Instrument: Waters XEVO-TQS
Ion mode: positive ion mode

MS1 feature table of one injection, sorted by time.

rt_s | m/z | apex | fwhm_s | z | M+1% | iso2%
960 | 146.494 | 9.2e6 | 34 | - | - | -
960 | 149.696 | 8.1e6 | 18 | - | - | -
961 | 145.405 | 9.6e6 | 8 | - | - | -
961 | 147.390 | 9.0e6 | 7 | - | - | -
961 | 107.300 | 8.5e6 | 9 | - | - | -
961 | 182.100 | 8.2e6 | 8 | - | - | -
962 | 705.464 | 9.6e6 | 18 | - | - | -
962 | 279.562 | 9.6e6 | 10 | - | - | -
962 | 84.757 | 8.6e6 | 14 | - | - | -
963 | 586.063 | 9.7e6 | 37 | - | - | -
963 | 80.722 | 8.6e6 | 8 | - | - | -
963 | 134.967 | 7.9e6 | 12 | - | - | -
963 | 69.963 | 7.3e6 | 8 | - | - | -
964 | 277.513 | 1.1e7 | 16 | - | - | -
964 | 705.592 | 1.0e7 | 13 | - | - | -
964 | 276.809 | 1.0e7 | 51 | - | - | -
964 | 118.060 | 9.8e6 | 25 | - | - | -
964 | 80.850 | 9.2e6 | 6 | - | - | -
964 | 292.753 | 9.1e6 | 22 | - | - | -
964 | 130.356 | 8.8e6 | 36 | - | - | -
964 | 193.819 | 8.2e6 | 16 | - | - | -
964 | 137.016 | 8.0e6 | 7 | - | - | -
965 | 177.297 | 9.9e6 | 23 | - | - | -
965 | 705.528 | 9.9e6 | 28 | - | - | -
965 | 139.193 | 8.2e6 | 7 | - | - | -
966 | 94.748 | 1.0e7 | 62 | - | - | -
966 | 195.420 | 8.9e6 | 14 | - | - | -
966 | 81.107 | 8.5e6 | 16 | - | - | -
967 | 106.788 | 9.7e6 | 11 | - | - | -
967 | 107.941 | 8.9e6 | 10 | - | - | -
967 | 106.916 | 8.7e6 | 6 | - | - | -
967 | 163.016 | 8.7e6 | 15 | - | - | -
967 | 118.252 | 8.5e6 | 13 | - | - | -
967 | 108.069 | 7.6e6 | 12 | - | - | -
968 | 82.836 | 1.0e7 | 20 | - | - | -
968 | 604.437 | 9.4e6 | 26 | - | - | -
968 | 83.220 | 9.2e6 | 13 | - | - | -
968 | 80.786 | 8.9e6 | 13 | - | - | -
968 | 779.344 | 8.7e6 | 4 | - | - | -
968 | 218.985 | 8.5e6 | 11 | - | - | -
969 | 100.512 | 1.6e7 | 226 | - | - | -
969 | 106.980 | 9.5e6 | 7 | - | - | -
969 | 194.779 | 8.5e6 | 20 | - | - | -
969 | 163.080 | 8.1e6 | 14 | - | - | -
970 | 194.011 | 1.2e7 | 137 | - | - | -
970 | 85.333 | 9.3e6 | 16 | - | - | -
970 | 91.033 | 9.0e6 | 10 | - | - | -
970 | 162.952 | 8.4e6 | 14 | - | - | -
970 | 108.197 | 7.8e6 | 6 | - | - | -
971 | 293.457 | 1.1e7 | 64 | - | - | -
971 | 278.538 | 8.9e6 | 11 | - | - | -
971 | 137.272 | 8.2e6 | 15 | - | - | -
972 | 158.085 | 2.0e7 | 398 | - | - | -
972 | 107.172 | 9.2e6 | 12 | - | - | -
972 | 117.867 | 9.0e6 | 17 | - | - | -
972 | 158.469 | 9.0e6 | 40 | - | - | -
972 | 129.587 | 8.3e6 | 17 | - | - | -
972 | 224.877 | 7.9e6 | 9 | - | - | -
973 | 165.962 | 1.6e7 | 295 | - | - | -
973 | 176.977 | 9.1e6 | 20 | - | - | -
974 | 163.144 | 8.4e6 | 9 | - | - | -
974 | 705.400 | 8.2e6 | 7 | - | - | -
975 | 179.986 | 1.7e7 | 294 | - | - | -
975 | 136.888 | 1.1e7 | 27 | - | - | -
975 | 117.803 | 9.9e6 | 29 | - | - | -
975 | 150.336 | 9.8e6 | 30 | - | - | -
975 | 137.144 | 9.6e6 | 14 | - | - | -
975 | 206.434 | 9.1e6 | 7 | - | - | -
975 | 137.080 | 8.6e6 | 11 | - | - | -
975 | 779.280 | 8.5e6 | 22 | - | - | -
975 | 276.745 | 8.2e6 | 12 | - | - | -
976 | 292.753 | 8.7e6 | 13 | - | - | -
976 | 69.707 | 7.2e6 | 7 | - | - | -
977 | 146.494 | 1.0e7 | 45 | - | - | -
977 | 122.607 | 1.0e7 | 71 | - | - | -
977 | 390.912 | 9.0e6 | 12 | - | - | -
977 | 182.100 | 8.3e6 | 12 | - | - | -
977 | 391.616 | 7.8e6 | 12 | - | - | -
978 | 177.233 | 1.2e7 | 93 | - | - | -
978 | 182.292 | 9.9e6 | 81 | - | - | -
978 | 117.931 | 9.0e6 | 39 | - | - | -
978 | 282.124 | 8.9e6 | 7 | - | - | -
978 | 631.903 | 8.0e6 | 7 | - | - | -
978 | 176.785 | 7.9e6 | 12 | - | - | -
979 | 395.074 | 1.1e7 | 23 | - | - | -
979 | 279.562 | 1.1e7 | 5 | - | - | -
979 | 81.171 | 9.3e6 | 15 | - | - | -
979 | 108.133 | 8.4e6 | 12 | - | - | -
979 | 106.724 | 7.9e6 | 4 | - | - | -
980 | 157.829 | 2.0e7 | 382 | - | - | -
980 | 158.277 | 1.8e7 | 398 | - | - | -
980 | 391.552 | 9.7e6 | 9 | - | - | -
980 | 224.941 | 8.5e6 | 5 | - | - | -
980 | 108.966 | 7.3e6 | 7 | - | - | -
981 | 165.706 | 1.3e7 | 249 | - | - | -
981 | 292.817 | 1.1e7 | 45 | - | - | -
981 | 779.024 | 9.9e6 | 11 | - | - | -
981 | 176.849 | 8.7e6 | 6 | - | - | -
981 | 193.755 | 8.5e6 | 7 | - | - | -
981 | 282.060 | 8.5e6 | 14 | - | - | -
